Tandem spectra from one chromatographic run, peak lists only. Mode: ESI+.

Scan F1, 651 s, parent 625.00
240.2687 49
256.2637 307
257.2670 54
322.3468 677
323.3499 154
368.4250 999
369.4285 276
370.4323 29
385.1782 72
486.4668 159
487.4703 53
619.3093 58

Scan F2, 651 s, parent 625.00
240.2691 31
256.2638 190
257.2671 31
322.3469 430
323.3503 100
368.4256 999
369.4292 228
370.4327 26
385.1783 70
486.4669 98
487.4701 32
619.3096 55

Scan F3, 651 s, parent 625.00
256.2639 108
282.3158 28
322.3470 268
323.3502 59
368.4253 999
369.4290 245
370.4307 23
385.1784 71
486.4674 61
487.4711 21
619.3102 55

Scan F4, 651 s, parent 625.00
105.0702 23
256.2640 62
282.3163 49
322.3471 180
323.3501 39
355.2821 28
368.4253 999
369.4289 279
370.4321 28
385.1786 88
486.4672 42
619.3100 64

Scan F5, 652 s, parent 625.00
105.0702 35
256.2638 35
282.3159 61
322.3468 111
323.3502 24
355.2821 40
368.4250 999
369.4286 266
370.4319 28
385.1785 102
486.4665 26
619.3100 70
622.3386 32
622.8410 20

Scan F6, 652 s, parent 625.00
105.0701 49
201.0474 22
279.0932 21
282.3152 64
310.2527 22
322.3469 80
355.2822 55
368.4253 999
369.4288 251
370.4319 26
385.1781 123
386.1828 24
399.3085 26
600.3262 32
600.8266 21
619.3107 81
622.3396 47
622.8408 29

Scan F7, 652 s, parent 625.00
98.9617 21
105.0699 69
201.0466 22
262.1590 20
282.3154 59
296.2383 20
310.2525 24
322.3470 62
330.3161 22
342.3152 24
355.2822 67
368.4252 999
369.4287 255
370.4318 24
385.1780 151
386.1812 28
399.3077 49
438.1607 21
578.3132 34
578.8143 21
600.3267 56
600.8272 35
619.3103 90
620.3135 21
622.3384 69
622.8421 49

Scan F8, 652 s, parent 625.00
98.9618 25
105.0702 92
201.0471 32
262.1590 32
279.0947 31
282.3156 47
310.2539 32
322.3470 47
330.3163 28
342.3159 30
355.2827 85
368.4252 999
369.4290 256
370.4331 26
385.1790 190
386.1820 36
399.3081 100
443.3332 25
480.4571 34
556.2985 35
578.3123 57
578.8154 38
600.3269 84
600.8291 61
619.3101 98
622.3394 87
622.8412 62
623.3430 26

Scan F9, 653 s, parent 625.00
105.0701 118
201.0473 41
262.1594 48
279.0948 35
282.3155 34
296.2374 31
310.2536 37
322.3475 40
330.3159 40
342.3154 40
355.2822 98
368.4253 999
369.4287 246
385.1786 225
386.1816 41
399.3081 155
400.3122 32
443.3326 59
480.4562 75
556.2994 56
578.3129 89
578.8151 57
600.3259 104
600.8270 74
619.3105 96
622.3387 102
622.8405 64
623.3415 32

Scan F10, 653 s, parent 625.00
105.0702 147
200.2014 44
201.0470 48
262.1592 72
279.0932 51
310.2538 41
322.3474 41
330.3159 48
342.3160 46
355.2827 114
368.4255 999
369.4289 262
385.1782 284
386.1819 50
399.3081 245
400.3121 49
443.3337 113
480.4565 136
555.2941 39
556.3001 93
556.8031 52
578.3138 133
578.8146 77
600.3256 127
600.8270 87
619.3098 93
622.3387 99
622.8408 80

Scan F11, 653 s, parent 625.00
105.0703 189
200.2014 114
201.0466 59
262.1593 102
279.0952 62
330.3151 61
342.3156 59
355.2825 126
368.4252 999
369.4288 258
385.1787 334
386.1816 63
399.3085 341
400.3120 73
428.3885 54
443.3342 210
480.4563 190
481.4601 54
534.2864 52
556.3005 132
556.8015 70
578.3130 146
578.8145 107
600.3262 145
600.8281 91
619.3109 82
622.3397 115
622.8408 78

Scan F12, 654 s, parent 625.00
105.0701 204
200.2012 221
201.0476 70
262.1597 136
279.0941 74
282.2793 90
342.3160 73
355.2820 132
368.4252 999
369.4287 247
385.1787 379
386.1820 73
399.3078 415
400.3123 84
443.3342 342
444.3381 73
480.4568 213
487.3604 91
534.2868 80
556.2999 143
556.8022 87
578.3132 159
578.8137 97
600.3269 150
600.8292 96
619.3114 71
622.3382 134
622.8408 97

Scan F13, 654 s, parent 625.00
105.0701 245
200.2010 341
201.0477 84
262.1592 147
279.0947 83
282.2798 146
342.3158 88
355.2819 151
368.4252 999
369.4289 259
385.1784 421
386.1825 73
399.3081 508
400.3113 100
428.3894 75
443.3339 523
444.3376 110
480.4564 208
487.3602 166
534.2883 100
556.2997 165
556.8010 92
578.3135 164
578.8152 98
600.3252 168
600.8288 115
622.3393 184
622.8406 126

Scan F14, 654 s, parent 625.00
105.0703 297
200.2012 485
201.0475 106
262.1594 168
279.0941 99
282.2797 230
330.3156 94
342.3164 101
355.2821 179
368.4253 999
369.4286 277
385.1786 503
386.1831 96
399.3083 583
400.3119 116
443.3347 733
444.3382 176
480.4577 204
487.3603 291
531.3867 110
534.2878 117
556.3007 177
578.3127 184
578.8148 129
600.3268 225
600.8278 143
622.3390 233
622.8401 150

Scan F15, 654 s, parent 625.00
105.0703 280
133.0875 118
200.2013 500
201.0468 130
262.1596 191
279.0944 111
282.2801 216
342.3156 113
355.2826 228
368.4252 999
369.4288 260
385.1786 567
399.3082 602
400.3127 114
443.3344 920
444.3380 213
480.4568 171
487.3608 449
488.3640 103
531.3861 196
556.2994 169
575.4141 103
578.3135 221
578.8154 139
600.3266 268
600.8289 183
622.3398 268
622.8422 190

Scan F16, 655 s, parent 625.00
105.0703 307
133.0869 139
200.2016 444
201.0471 119
262.1593 187
282.2798 190
342.3163 115
355.2818 209
368.4254 937
369.4284 224
385.1786 565
399.3079 585
400.3117 118
443.3343 999
444.3378 215
480.4561 170
487.3606 585
488.3636 127
531.3870 265
556.3009 179
575.4122 150
578.3134 239
578.8145 154
600.3264 284
600.8292 194
619.4381 120
622.3397 247
622.8409 173

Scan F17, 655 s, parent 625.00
105.0703 273
133.0862 140
200.2014 299
262.1594 163
279.0947 126
282.2801 150
330.3162 130
342.3153 118
355.2825 235
368.4255 848
369.4290 203
385.1785 568
399.3083 579
443.3346 999
444.3388 232
480.4565 215
487.3608 640
488.3635 147
531.3868 369
556.2999 190
575.4125 222
578.3131 250
578.8144 178
600.3264 263
600.8272 167
619.4384 159
622.3400 191
622.8414 125

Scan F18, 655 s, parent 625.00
105.0702 243
133.0871 165
200.2011 191
201.0464 151
262.1605 154
279.0945 155
330.3151 140
342.3160 137
355.2828 234
368.4252 829
369.4285 200
385.1787 581
398.3781 225
399.3080 622
443.3344 999
444.3384 232
480.4567 357
487.3607 744
488.3647 167
531.3862 454
556.3005 231
575.4122 288
578.3135 270
578.8146 173
600.3271 251
600.8277 147
619.4386 206
622.3398 138

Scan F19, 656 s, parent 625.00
105.0702 235
133.0869 185
201.0470 147
279.0945 144
330.3152 145
342.3156 147
355.2820 217
368.4256 808
369.4289 184
385.1787 629
398.3783 626
399.3083 679
399.3812 186
443.3344 999
444.3388 237
480.4570 456
481.4606 154
485.1126 162
487.3610 827
488.3647 195
531.3868 515
556.3005 247
562.4985 323
575.4132 347
578.3137 232
578.8146 169
600.3257 180
619.4383 242

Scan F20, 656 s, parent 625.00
105.0704 161
133.0871 162
201.0467 111
279.0946 123
310.2530 105
330.3163 110
342.3166 114
355.2827 153
368.4257 536
369.4303 136
385.1787 457
398.3786 999
399.3083 569
399.3819 299
443.3346 753
444.3385 179
480.4569 389
481.4601 121
485.1131 226
487.3611 591
488.3652 139
531.3870 415
556.3002 176
562.4993 504
563.5018 203
575.4131 301
578.3134 139
619.4394 209

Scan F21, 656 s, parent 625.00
105.0700 76
133.0874 103
201.0477 78
279.0947 75
342.3163 76
355.2825 102
368.4258 341
369.4281 77
385.1786 303
398.3781 999
399.3084 412
399.3816 290
400.3115 72
443.3346 519
444.3387 118
480.4569 252
481.4601 81
485.1135 279
486.1137 111
487.1117 73
487.3611 392
488.3640 87
531.3869 267
556.2994 87
562.4988 531
563.5026 220
575.4134 192
619.4401 155

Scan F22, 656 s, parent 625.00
133.0862 76
201.0469 69
279.0932 70
310.2536 60
330.3158 64
342.3153 74
355.2828 78
368.4248 244
369.4295 60
385.1784 256
398.3781 999
399.3084 351
399.3816 280
400.3117 66
443.3340 490
444.3381 116
480.4563 175
485.1122 373
486.1134 149
487.1110 104
487.3600 343
488.3641 70
531.3865 235
532.3910 60
562.4979 509
563.5018 206
575.4127 163
619.4383 124

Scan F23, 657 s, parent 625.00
133.0870 89
201.0465 75
207.0326 74
279.0944 75
281.0511 71
330.3160 64
341.0194 82
342.3152 76
355.2822 80
368.4258 266
385.1787 270
398.3786 999
399.3083 383
399.3813 281
400.3124 67
443.3345 560
444.3377 127
480.4571 143
485.1128 561
486.1140 218
487.1119 149
487.3604 356
488.3632 78
531.3870 243
562.4988 544
563.5017 206
575.4131 174
619.4392 121

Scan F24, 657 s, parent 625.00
133.0872 117
201.0474 100
207.0328 114
279.0940 100
281.0511 99
330.3151 89
341.0179 114
342.3157 105
355.2829 93
368.4253 316
385.1786 344
398.3780 999
399.3087 469
399.3819 288
400.3117 85
443.3342 789
444.3377 184
480.4568 130
485.1125 896
486.1135 386
487.1115 249
487.3603 500
488.3643 123
531.3865 312
562.4982 512
563.5013 208
575.4126 208
619.4388 147

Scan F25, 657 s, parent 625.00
133.0864 109
201.0475 103
207.0330 125
279.0944 105
281.0518 135
310.2538 87
330.3159 90
341.0178 129
342.3160 122
355.2831 83
368.4257 288
385.1788 332
398.3784 667
399.3083 433
399.3814 197
443.3344 816
444.3378 175
485.1129 999
486.1136 400
487.1121 281
487.3606 533
488.3644 130
531.3870 302
562.4991 358
563.5013 137
567.3488 82
575.4128 217
619.4387 142

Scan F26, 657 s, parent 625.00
133.0867 109
201.0478 98
207.0333 116
279.0942 90
281.0516 120
310.2529 75
330.3163 86
341.0184 132
342.3159 105
368.4255 233
385.1788 299
398.3786 396
399.3087 386
399.3817 108
443.3347 743
444.3383 165
485.1130 999
486.1143 405
487.1118 267
487.3609 516
488.3641 116
531.3878 324
532.3916 80
562.4996 216
563.5021 79
567.3506 78
575.4132 204
619.4388 144

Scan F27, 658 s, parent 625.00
98.9618 78
133.0868 109
201.0469 109
207.0331 134
279.0941 99
281.0518 134
310.2536 75
330.3162 92
341.0178 136
342.3153 116
368.4252 228
385.1785 317
398.3782 236
399.3084 355
443.3341 768
444.3374 175
485.1125 999
486.1135 412
487.1114 290
487.3599 561
488.1112 76
488.3645 135
531.3865 359
532.3912 89
562.4993 145
567.3505 76
575.4128 253
619.4395 170

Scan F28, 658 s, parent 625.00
98.9622 84
133.0871 121
201.0467 103
207.0323 116
279.0940 110
281.0517 145
310.2534 92
330.3157 95
341.0188 141
342.3157 124
368.4253 230
374.3430 85
385.1786 332
398.3786 170
399.3083 339
443.3344 788
444.3377 170
485.1126 999
486.1138 423
487.1115 282
487.3600 626
488.3642 158
492.4577 89
531.3865 402
532.3908 95
562.4980 86
575.4133 273
619.4386 185

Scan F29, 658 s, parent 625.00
98.9617 94
133.0868 127
201.0468 111
207.0331 113
262.1589 137
279.0949 113
281.0518 133
310.2531 113
330.3156 133
341.0180 129
342.3166 155
368.4253 243
374.3423 118
385.1788 380
398.3795 123
399.3087 324
443.3339 808
444.3376 182
485.1126 999
486.1136 419
487.1111 271
487.3607 698
488.3640 176
492.4576 92
531.3871 462
532.3900 114
575.4128 327
619.4385 216

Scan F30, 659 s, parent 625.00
98.9624 126
133.0857 129
201.0470 160
207.0330 125
262.1595 254
279.0947 147
281.0520 144
310.2548 118
330.3163 148
341.0191 122
342.3163 151
368.4253 299
374.3426 120
385.1790 467
399.3087 331
443.3347 899
444.3374 182
485.1131 999
486.1142 407
487.1119 286
487.3606 788
488.3648 172
492.4578 123
531.3865 529
532.3911 135
575.4139 381
576.4182 105
619.4390 272

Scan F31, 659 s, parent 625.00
98.9619 130
133.0867 164
201.0470 156
262.1597 374
279.0937 158
281.0521 110
298.2535 110
310.2531 149
330.3162 189
336.3620 121
341.0173 112
342.3164 201
368.4259 338
385.1786 529
399.3086 386
443.3348 960
444.3380 215
485.1134 999
486.1147 391
487.1124 250
487.3607 892
488.3650 195
492.4572 133
531.3868 651
532.3909 159
575.4131 448
576.4167 118
619.4391 308

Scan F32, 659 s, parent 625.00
98.9615 173
115.0869 189
133.0878 203
201.0471 206
262.1594 522
279.0934 239
296.2372 145
306.2793 135
310.2526 178
330.3157 215
336.3625 172
342.3160 215
365.3175 155
368.4253 368
385.1791 652
399.3079 414
443.3346 992
444.3379 219
485.1130 825
486.1137 315
487.1120 201
487.3606 999
488.3642 214
492.4569 200
531.3870 742
532.3927 175
575.4127 539
619.4391 376

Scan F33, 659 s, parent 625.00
98.9619 196
115.0866 197
133.0876 217
201.0468 255
262.1598 697
263.1628 169
279.0944 299
298.2528 182
310.2541 233
330.3151 275
336.3630 194
342.3155 251
365.3168 214
368.4253 413
385.1789 757
399.3083 462
443.3346 984
444.3386 238
485.1132 618
486.1142 230
487.3607 999
488.3641 228
492.4568 276
531.3867 747
532.3912 185
567.3514 188
575.4124 547
619.4391 397

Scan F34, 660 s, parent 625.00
98.9616 242
115.0866 225
133.0878 244
201.0473 301
262.1588 779
279.0938 284
296.2379 189
298.2529 210
306.2789 187
310.2531 237
330.3158 315
336.3624 238
342.3156 269
365.3160 225
368.4251 419
385.1786 885
399.3076 457
443.3340 970
444.3371 207
485.1138 353
487.3603 999
488.3632 219
492.4557 422
531.3865 730
532.3895 191
567.3499 310
575.4130 530
619.4387 376

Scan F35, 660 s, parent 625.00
98.9617 273
133.0867 203
201.0467 311
262.1595 779
279.0941 319
296.2369 225
298.2536 215
306.2786 184
308.2404 203
310.2533 251
330.3158 333
336.3622 227
342.3164 327
355.2833 244
365.3163 179
368.4248 451
385.1787 979
399.3083 502
443.3342 999
444.3383 210
485.1133 212
487.3604 953
488.3642 210
492.4564 545
531.3868 686
567.3492 395
575.4128 525
619.4391 395

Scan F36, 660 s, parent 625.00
98.9619 258
115.0868 175
201.0469 324
262.1598 663
278.1916 175
279.0946 344
296.2381 217
298.2539 232
306.2807 202
310.2536 252
322.2541 181
330.3163 287
336.3625 219
342.3159 290
355.2829 275
368.4262 454
385.1787 999
399.3078 496
443.3344 970
444.3363 184
487.3606 833
488.3664 178
492.4572 605
493.4606 174
531.3865 643
567.3497 435
575.4127 469
619.4407 366

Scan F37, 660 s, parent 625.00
98.9618 279
115.0867 199
201.0466 282
262.1596 510
279.0942 355
296.2380 214
298.2531 218
306.2802 183
308.2373 178
310.2536 267
322.2539 178
324.2708 202
330.3158 286
336.3639 200
342.3162 324
351.2995 230
355.2832 294
368.4259 447
385.1794 999
399.3089 446
443.3345 828
444.3374 186
487.3611 738
492.4576 571
531.3875 507
567.3512 451
575.4137 381
619.4397 273

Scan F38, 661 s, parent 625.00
98.9617 241
115.0862 255
201.0471 353
262.1602 340
279.0952 387
284.2384 208
296.2386 257
298.2541 266
306.2797 198
308.2386 200
310.2528 266
330.3152 280
342.3167 337
351.3013 372
355.2827 390
363.2310 201
368.4262 433
369.3119 222
385.1792 999
399.3090 435
427.2461 254
443.3352 847
487.3614 681
492.4567 527
531.3873 493
567.3508 444
575.4133 336
619.4379 225

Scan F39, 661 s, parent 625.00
98.9618 257
115.0868 352
201.0473 367
262.1595 223
279.0942 403
284.2375 201
296.2378 243
298.2533 275
306.2806 206
310.2539 264
324.3633 212
330.3169 289
342.3154 344
351.3002 483
352.2973 226
355.2830 428
368.4254 357
369.3119 282
385.1787 999
399.3083 460
427.2459 522
443.3348 811
487.3615 644
492.4572 479
531.3860 421
567.3497 336
575.4118 293
619.4401 226

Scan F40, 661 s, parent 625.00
98.9618 295
115.0869 371
201.0471 467
279.0955 466
284.2374 246
296.2378 250
298.2531 303
306.2802 232
310.2537 289
324.2710 220
324.3638 214
330.3152 274
342.3153 372
351.3004 589
352.2968 288
355.2827 552
368.4258 432
369.3123 315
385.1786 999
399.3091 492
427.2461 962
428.2494 211
443.3348 826
487.3610 634
492.4570 441
531.3870 429
567.3512 247
575.4127 327

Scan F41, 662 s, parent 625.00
98.9617 199
115.0867 248
201.0472 256
279.0949 293
284.2372 140
296.2375 168
298.2532 188
306.2784 149
310.2534 174
330.3157 192
336.3629 162
342.3156 261
351.3004 403
352.2979 181
355.2827 336
368.4258 254
369.3108 199
385.1787 667
399.2142 145
399.3084 346
427.2457 999
428.2488 234
429.2592 176
443.3337 500
487.3598 378
492.4564 232
531.3865 271
575.4137 187

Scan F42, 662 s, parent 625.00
98.9620 139
115.0867 180
201.0469 184
256.2644 195
267.0002 117
279.0946 209
296.2374 113
298.2534 123
306.2782 115
310.2525 121
330.3161 130
336.3628 455
342.3165 186
351.3008 285
355.2839 218
368.4254 161
369.3120 162
385.1785 484
399.2137 120
399.3083 285
427.2462 999
428.2487 227
429.2590 146
443.3339 377
487.3599 266
492.4570 161
531.3866 176
575.4125 128

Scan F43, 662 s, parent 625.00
98.9615 108
115.0870 126
201.0465 146
256.2644 334
279.0945 160
298.2539 96
301.1419 92
310.2540 95
330.3148 97
336.3627 999
337.3660 227
342.3159 130
351.3005 155
355.2821 132
367.2630 94
368.4259 119
369.3126 102
385.1787 349
399.3091 236
427.2459 899
428.2492 220
429.2597 129
443.3345 289
480.3086 126
487.3608 197
492.4567 97
500.4832 253
531.3863 130

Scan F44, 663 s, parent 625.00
201.0471 43
254.2849 69
256.2637 387
257.2668 65
274.1597 33
278.1912 34
279.0944 49
310.2532 36
330.3149 34
336.3628 999
337.3662 244
342.3152 40
355.2831 35
367.2630 52
368.4252 37
384.3629 34
385.1785 112
399.3082 103
427.2455 282
428.2493 66
429.2608 54
440.3150 39
443.3343 108
480.3088 64
487.3599 72
500.4828 255
501.4867 89
531.3862 42

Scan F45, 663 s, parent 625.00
98.9617 29
201.0474 39
254.2846 68
256.2643 486
257.2677 88
274.1600 30
279.0946 46
310.2540 30
330.3156 31
336.3629 999
337.3664 231
342.3153 35
367.2634 40
368.4265 31
385.1786 92
399.3081 85
427.2461 193
428.2503 48
429.2603 46
440.3161 33
443.3347 106
480.3084 54
487.3611 64
494.4717 45
500.4829 253
501.4868 90
531.3868 40
575.4136 29

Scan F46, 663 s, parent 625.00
98.9621 32
201.0466 50
254.2848 65
256.2640 733
257.2675 129
274.1608 41
279.0942 50
310.2530 33
330.3160 37
336.3627 999
337.3664 246
342.3160 41
367.2630 45
385.1781 106
399.3082 97
427.2451 147
428.2497 35
429.2610 48
440.3178 35
443.3344 131
480.3085 53
487.3610 88
494.4723 129
495.4752 41
500.4827 273
501.4863 96
531.3871 56
575.4136 37

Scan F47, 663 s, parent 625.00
98.9617 37
201.0467 52
254.2849 62
256.2639 999
257.2672 173
274.1596 50
279.0944 56
296.2381 37
330.3159 45
336.3627 944
337.3660 226
342.3146 43
367.2638 43
368.4254 36
385.1788 130
399.3084 104
427.2460 107
429.2613 55
443.3349 179
480.3083 43
487.3605 132
494.4723 277
495.4751 92
500.4831 247
501.4863 89
531.3869 77
575.4130 50
619.4398 41

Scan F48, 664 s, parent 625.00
98.9620 43
201.0464 57
254.2852 45
256.2639 999
257.2673 184
274.1592 47
279.0943 58
292.2069 38
296.3310 39
310.2547 37
330.3158 51
336.3629 684
337.3661 155
342.3153 55
385.1779 135
399.3079 93
427.2463 54
429.2613 65
443.3339 187
444.3381 39
487.3607 148
494.4723 408
495.4757 146
500.4828 170
501.4864 62
531.3857 89
575.4128 67
619.4380 57

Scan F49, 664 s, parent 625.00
98.9618 45
201.0470 74
256.2641 999
257.2676 178
274.1600 53
279.0953 78
292.2064 41
296.3315 84
306.2808 42
324.2803 66
330.3155 62
336.3629 480
337.3663 115
342.3152 52
385.1787 137
399.3086 95
429.2624 65
443.3346 197
444.3384 39
487.3607 177
488.3653 38
494.4724 522
495.4763 188
500.4836 125
501.4871 42
531.3874 120
575.4122 92
619.4388 70

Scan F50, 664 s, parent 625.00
98.9617 61
133.0659 51
201.0468 82
256.2639 999
257.2670 170
274.1601 61
279.0939 86
292.2070 59
296.3313 165
306.2799 57
310.2536 56
324.2840 73
330.3153 91
336.3627 367
337.3659 72
342.3149 69
368.4255 52
385.1787 168
399.3079 99
429.2602 78
443.3342 233
487.3607 233
494.4722 676
495.4757 229
500.4834 90
531.3871 175
575.4135 145
619.4398 122

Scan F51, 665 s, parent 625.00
98.9618 91
133.0659 82
201.0466 118
256.2640 999
257.2671 169
274.1592 83
279.0939 115
284.2391 77
296.2379 84
296.3313 286
306.2795 80
310.2531 83
324.2900 79
330.3143 128
336.3625 320
342.3147 94
355.2822 83
385.1777 236
399.3080 144
429.2621 109
443.3337 314
487.3597 348
494.4719 883
495.4750 329
500.4842 77
531.3868 261
575.4118 225
619.4378 180

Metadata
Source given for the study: cover crops
Method: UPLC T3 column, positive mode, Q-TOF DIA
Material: root exudate
Setting: hydroponic
Data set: CoverCrop RootExudates LCMS/MS DIA
Repository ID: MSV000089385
